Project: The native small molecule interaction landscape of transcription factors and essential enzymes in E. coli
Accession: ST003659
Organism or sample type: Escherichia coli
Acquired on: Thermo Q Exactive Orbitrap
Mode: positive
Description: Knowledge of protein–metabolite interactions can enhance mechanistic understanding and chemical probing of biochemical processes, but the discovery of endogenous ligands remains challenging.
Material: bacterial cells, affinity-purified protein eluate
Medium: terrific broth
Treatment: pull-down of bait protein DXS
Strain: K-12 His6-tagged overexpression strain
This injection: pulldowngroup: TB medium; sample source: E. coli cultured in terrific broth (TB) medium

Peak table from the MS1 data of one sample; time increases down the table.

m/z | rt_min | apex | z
186.911 | 3.17 | 3.3e4 | -
235.143 | 3.19 | 9.5e4 | -
222.962 | 3.19 | 4.5e4 | -
303.103 | 3.19 | 4.2e4 | -
217.084 | 3.19 | 3.9e4 | -
118.259 | 3.19 | 3.1e4 | -
224.257 | 3.21 | 3.8e4 | -
575.111 | 3.24 | 5.5e4 | -
493.407 | 3.26 | 8.8e4 | -
258.216 | 3.28 | 1.1e5 | -
235.332 | 3.30 | 9.0e4 | -
180.101 | 3.30 | 5.5e4 | -
402.295 | 3.36 | 5.2e4 | -
241.231 | 3.39 | 6.1e4 | -
192.052 | 3.39 | 5.8e4 | -
238.104 | 3.39 | 4.6e4 | -
279.264 | 3.39 | 3.5e4 | -
183.185 | 3.41 | 9.4e4 | -
134.117 | 3.41 | 4.1e4 | -
1391.375 | 3.43 | 5.4e4 | -
341.995 | 3.43 | 4.4e4 | -
367.148 | 3.43 | 3.8e4 | -
200.979 | 3.43 | 3.3e4 | -
118.225 | 3.43 | 3.0e4 | -
368.006 | 3.45 | 5.4e4 | -
146.153 | 3.47 | 3.0e4 | -
372.285 | 3.49 | 6.3e4 | -
235.331 | 3.51 | 6.4e4 | -
603.952 | 3.51 | 5.7e4 | -
480.298 | 3.51 | 4.7e4 | -
338.009 | 3.51 | 3.8e4 | -
531.148 | 3.56 | 5.4e4 | -
314.902 | 3.56 | 3.8e4 | -
364.148 | 3.56 | 3.3e4 | -
575.111 | 3.62 | 8.0e4 | -
181.130 | 3.64 | 3.0e4 | -
414.033 | 3.64 | 2.9e4 | -
194.117 | 3.66 | 3.6e4 | -
115.964 | 3.71 | 5.7e4 | -
252.119 | 3.73 | 5.3e4 | -
